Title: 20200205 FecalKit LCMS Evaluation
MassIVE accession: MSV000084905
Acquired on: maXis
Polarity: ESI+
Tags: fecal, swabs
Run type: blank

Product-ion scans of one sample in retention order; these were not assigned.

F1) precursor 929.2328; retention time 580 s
msms <- data.frame(mz = c(929.2300, 371.0952, 372.0999, 355.0606, 357.0589, 266.9872, 926.2762, 413.2175, 342.0150, 373.0947, 925.8755, 283.0297, 392.9926, 430.0913, 581.3061, 927.2756, 226.9286, 335.0836),
  intensity = c(100, 15, 14, 9, 8, 6, 4, 4, 4, 4, 4, 3, 3, 3, 3, 3, 3, 3))

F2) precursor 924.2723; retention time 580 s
msms <- data.frame(mz = c(355.0609, 371.0973, 429.0814, 281.0412, 445.1232, 266.9850, 285.0005, 341.0064, 357.0615, 267.9864, 446.1167, 373.0882, 149.0186, 226.9355, 737.3851, 424.0728, 324.9743, 519.1287),
  intensity = c(100, 57, 52, 46, 32, 30, 26, 24, 22, 21, 21, 19, 17, 14, 14, 14, 12, 11))

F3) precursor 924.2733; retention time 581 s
msms <- data.frame(mz = c(355.0619, 371.0952, 341.0072, 207.0137, 266.9839, 281.0407, 297.0763, 445.1200, 359.0216, 431.0832, 356.0528, 223.0483, 282.0399, 147.0372, 284.9974, 149.0244, 299.0513, 339.1667),
  intensity = c(100, 96, 64, 52, 38, 33, 32, 32, 30, 29, 26, 24, 22, 21, 20, 19, 18, 18))

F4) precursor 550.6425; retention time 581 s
msms <- data.frame(mz = c(298.3354, 109.0396, 221.1050, 90.9492, 80.9178, 373.2092, 299.3374, 291.1112, 189.0314, 309.1206, 547.4462, 181.9276, 548.2755, 381.1543, 546.5395, 210.2139, 296.6881, 297.3152),
  intensity = c(100, 30, 27, 26, 26, 24, 23, 23, 21, 21, 20, 20, 20, 20, 20, 19, 18, 18))

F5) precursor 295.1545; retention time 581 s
msms <- data.frame(mz = c(90.9474, 293.1273, 158.9442, 123.0160, 237.0959, 235.1114, 177.0721, 293.1987, 293.1653, 235.0789, 276.1087, 237.1237, 139.0918, 163.1272, 228.9082, 254.9773, 201.0380, 151.0874),
  intensity = c(100, 63, 62, 56, 43, 39, 38, 35, 32, 28, 28, 26, 26, 25, 24, 23, 23, 22))

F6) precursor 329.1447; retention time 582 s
msms <- data.frame(mz = c(329.1478, 327.1695, 123.0171, 137.0359, 181.0620, 255.1005, 162.8857, 293.0889, 327.1358, 272.0829, 284.9962, 158.9411, 155.0424, 197.0583, 327.3399, 261.0231, 176.0575, 197.0209),
  intensity = c(100, 35, 18, 17, 17, 16, 16, 16, 15, 14, 14, 13, 13, 13, 12, 11, 11, 10))

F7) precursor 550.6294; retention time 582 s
msms <- data.frame(mz = c(550.6271, 298.3337, 299.3397, 137.0334, 548.4308, 231.0442, 547.3300, 216.9121, 296.3130, 105.0177, 227.0114, 97.0413, 317.1305, 323.1347, 165.0320, 211.0774, 513.4558, 190.0064),
  intensity = c(100, 8, 2, 2, 2, 1, 1, 1, 1, 1, 1, 1, 1, 1, 1, 1, 1, 1))

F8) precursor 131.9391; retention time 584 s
msms <- data.frame(mz = c(121.9404, 131.9385, 122.9441, 86.0645, 120.9356, 123.9452, 103.9277, 101.0517),
  intensity = c(100, 41, 7, 7, 4, 4, 3, 3))

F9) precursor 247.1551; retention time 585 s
msms <- data.frame(mz = c(124.0622, 125.0658, 247.1526, 148.0650, 165.0936, 80.9174, 206.1261, 189.0981, 83.0298, 107.0339),
  intensity = c(100, 13, 11, 7, 6, 5, 5, 5, 3, 3))

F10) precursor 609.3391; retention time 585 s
msms <- data.frame(mz = c(609.3399, 123.0160, 606.2951, 481.2090, 191.0104, 209.0716, 606.3906, 197.0610, 311.1283, 132.9605, 349.1916, 180.9927, 198.1099, 295.1435, 381.1862, 163.0280, 237.0891, 565.2646),
  intensity = c(100, 25, 17, 16, 13, 13, 13, 11, 11, 11, 11, 10, 10, 10, 10, 10, 10, 10))

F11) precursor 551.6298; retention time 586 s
msms <- data.frame(mz = c(551.6273, 298.3355, 299.3399, 549.2718, 216.9131, 281.1230, 158.0673, 296.3127, 385.1612, 383.0121, 379.1193, 263.1929, 163.0889, 267.0997, 193.0648, 253.0469, 439.2047, 136.0237),
  intensity = c(100, 26, 12, 8, 4, 4, 4, 4, 4, 4, 3, 3, 3, 3, 3, 3, 3, 3))

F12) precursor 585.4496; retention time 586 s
msms <- data.frame(mz = c(585.4528, 583.2848, 237.0947, 383.1546, 283.1009, 183.0398, 178.8802, 302.8978, 254.0890, 304.9721, 137.0733, 308.1804, 310.9344, 211.1168, 351.1741, 138.9955, 237.0536, 311.1375),
  intensity = c(100, 29, 27, 24, 20, 18, 16, 15, 15, 14, 13, 13, 13, 13, 13, 12, 12, 12))

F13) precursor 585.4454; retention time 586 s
msms <- data.frame(mz = c(585.4465, 80.9166, 583.3453, 583.2672, 583.3039, 583.2203, 583.3876, 353.1526, 353.1723, 357.1951, 226.9328, 310.1234, 355.1274, 582.2969, 429.2010, 343.0574, 549.3717, 180.0862),
  intensity = c(100, 16, 15, 12, 12, 9, 9, 8, 8, 7, 7, 6, 6, 6, 6, 5, 5, 5))

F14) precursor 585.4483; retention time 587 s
msms <- data.frame(mz = c(585.4467, 123.0171, 80.9168, 583.2922, 344.2194, 529.3871, 226.9435, 212.2297, 284.7957, 329.1464, 582.3324, 519.1610, 302.1585, 417.2111, 489.2742, 582.2935, 309.1359, 177.1126),
  intensity = c(100, 8, 8, 8, 6, 5, 5, 5, 5, 5, 4, 4, 4, 4, 4, 4, 4, 4))

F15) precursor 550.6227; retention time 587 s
msms <- data.frame(mz = c(550.6274, 298.3345, 467.2290, 80.9172, 296.3242, 249.0955, 235.0730, 299.3398, 333.1930, 547.3378, 317.0490, 216.9042, 548.6019, 163.0558, 205.0306, 405.2911, 483.0043, 156.9700),
  intensity = c(100, 5, 2, 2, 2, 2, 2, 2, 1, 1, 1, 1, 1, 1, 1, 1, 1, 1))

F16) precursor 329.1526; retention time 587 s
msms <- data.frame(mz = c(255.1069, 197.0625, 120.0318, 327.1262, 327.1698, 90.9460, 141.0678, 199.9567, 86.0462, 106.9816, 134.9787, 261.1089, 299.1247, 97.0344, 327.2397, 98.0290, 248.9591, 267.1553),
  intensity = c(100, 91, 61, 57, 48, 47, 44, 38, 35, 30, 29, 29, 29, 28, 28, 27, 27, 27))

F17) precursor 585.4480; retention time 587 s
msms <- data.frame(mz = c(585.4484, 583.2681, 583.3461, 357.1400, 184.9669, 582.2778, 582.3304, 123.0152, 237.0964, 546.9715, 194.0733, 259.0031, 135.9610, 283.8238, 195.0869, 362.1871, 505.9718, 372.9662),
  intensity = c(100, 16, 8, 7, 6, 6, 6, 6, 6, 6, 5, 5, 5, 5, 4, 4, 4, 4))

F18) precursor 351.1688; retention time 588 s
msms <- data.frame(mz = c(351.1641, 349.1479, 349.1805, 349.1190, 223.0762, 293.1219, 181.0658, 193.0665, 235.0385, 235.0813, 270.0432, 123.0159, 236.0959, 295.0927, 179.0430, 251.1087, 301.1279, 328.7366),
  intensity = c(100, 52, 40, 34, 26, 23, 21, 17, 16, 16, 15, 14, 14, 14, 13, 13, 13, 13))

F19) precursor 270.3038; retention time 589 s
msms <- data.frame(mz = c(270.3048, 186.2038, 148.0627, 137.0371, 175.0910, 207.0884, 230.8613, 82.9143, 172.9528, 189.9789, 125.0655, 138.0666, 85.0334, 183.1114, 122.0142, 176.0949, 100.0851, 153.0841),
  intensity = c(100, 12, 11, 10, 7, 6, 6, 5, 5, 5, 5, 5, 5, 5, 4, 4, 4, 4))

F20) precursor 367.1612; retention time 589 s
msms <- data.frame(mz = c(367.1626, 237.0929, 365.1445, 123.0183, 365.1796, 293.1196, 181.0652, 163.0509, 179.0478, 197.0639, 113.0344, 179.0832, 80.9161, 183.0470, 309.0993, 239.0806, 349.1664, 307.0976),
  intensity = c(100, 43, 39, 36, 36, 30, 30, 27, 26, 25, 22, 20, 17, 17, 16, 16, 16, 16))

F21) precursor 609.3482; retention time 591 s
msms <- data.frame(mz = c(609.3400, 216.9055, 607.3091, 355.0570, 305.1357, 121.0397, 341.1481, 383.2285, 158.9386, 82.9153, 607.2396, 123.0146, 350.2395, 187.0817, 356.0531, 237.0934, 122.0092, 590.3150),
  intensity = c(100, 27, 22, 17, 16, 16, 15, 14, 13, 12, 11, 10, 10, 10, 9, 9, 9, 8))

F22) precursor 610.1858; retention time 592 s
msms <- data.frame(mz = c(610.1816, 383.1476, 286.0000, 211.0719, 337.1430, 197.0688, 123.0179, 239.0759, 269.1292, 277.1258, 205.0649, 209.0627, 565.9663, 181.0640, 419.1703, 279.1068, 138.0408, 148.0468),
  intensity = c(100, 92, 83, 80, 80, 76, 73, 70, 70, 67, 62, 62, 60, 57, 57, 56, 55, 55))

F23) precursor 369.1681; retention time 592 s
msms <- data.frame(mz = c(367.1660, 367.1961, 137.0341, 311.1358, 237.0982, 179.0512, 223.0790, 80.9195, 135.0546, 197.0572, 211.0779, 251.1087, 181.0652, 183.0412, 281.1298, 295.1387, 309.1524, 295.1752),
  intensity = c(100, 81, 47, 46, 44, 34, 31, 25, 24, 24, 24, 24, 21, 21, 20, 20, 20, 19))

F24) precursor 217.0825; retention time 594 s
msms <- data.frame(mz = c(217.0863, 80.9171, 90.9475, 148.9122, 97.9031, 157.0045, 136.0702, 107.9407, 156.0405, 82.9141, 176.0743, 158.9442, 215.1058, 176.0615),
  intensity = c(100, 77, 16, 12, 7, 6, 5, 5, 5, 5, 4, 4, 3, 3))

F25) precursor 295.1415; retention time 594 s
msms <- data.frame(mz = c(295.1411, 90.9476, 158.9416, 293.1248, 237.0908, 293.1579, 123.0173, 266.1645, 195.0749, 226.9438, 175.9329, 95.0549, 179.0462, 159.0564, 156.1504, 179.0826, 235.0806, 141.0996),
  intensity = c(100, 37, 36, 20, 19, 16, 15, 13, 9, 9, 8, 8, 8, 7, 7, 7, 7, 6))

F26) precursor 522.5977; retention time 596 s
msms <- data.frame(mz = c(522.5944, 270.2991, 349.1943, 123.0156, 277.1305, 162.9761, 323.1420, 205.0365, 481.2467, 520.1553, 216.9086, 354.9714, 226.9350, 462.1570, 307.2404, 124.9402, 165.9757, 253.0975),
  intensity = c(100, 14, 13, 12, 9, 9, 9, 9, 9, 9, 9, 9, 8, 8, 7, 7, 7, 7))

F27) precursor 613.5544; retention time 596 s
msms <- data.frame(mz = c(613.5543, 611.3366, 610.3473, 255.1066, 195.0860, 197.0591, 118.9861, 385.1848, 123.0170, 183.0432, 210.2631, 611.5216, 386.9131, 407.2039, 137.0327, 305.1518, 426.9131, 295.7255),
  intensity = c(100, 62, 58, 45, 26, 25, 24, 21, 20, 20, 19, 17, 17, 16, 16, 16, 16, 16))

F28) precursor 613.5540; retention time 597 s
msms <- data.frame(mz = c(613.5588, 610.3514, 611.3147, 123.0155, 237.0977, 351.1712, 223.0739, 215.0163, 301.1226, 295.1464, 309.1170, 329.1584, 352.9030, 345.1333, 460.8261, 121.0353, 181.0712, 225.0695),
  intensity = c(100, 54, 25, 19, 18, 17, 15, 14, 14, 14, 14, 14, 14, 13, 13, 12, 12, 12))

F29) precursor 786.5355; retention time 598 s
msms <- data.frame(mz = c(124.0616, 122.0713, 123.0756, 607.3967, 663.4674, 664.4774, 464.2043, 385.1724, 495.2616, 439.1960, 483.2505, 450.0119, 419.2061, 307.1013, 223.0841, 239.0983, 279.1076, 425.2408),
  intensity = c(100, 49, 16, 14, 13, 12, 12, 11, 11, 9, 9, 8, 8, 8, 8, 8, 7, 7))

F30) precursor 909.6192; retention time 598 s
msms <- data.frame(mz = c(124.0609, 247.1555, 309.1209, 245.0796, 905.9070, 906.9884, 653.3666, 537.2598, 352.1337, 136.0511, 209.0573, 222.0973, 626.9433, 386.9638, 218.9075, 356.8565, 476.7791, 608.9315),
  intensity = c(100, 83, 22, 20, 18, 16, 14, 14, 14, 13, 13, 13, 13, 12, 12, 12, 12, 12))
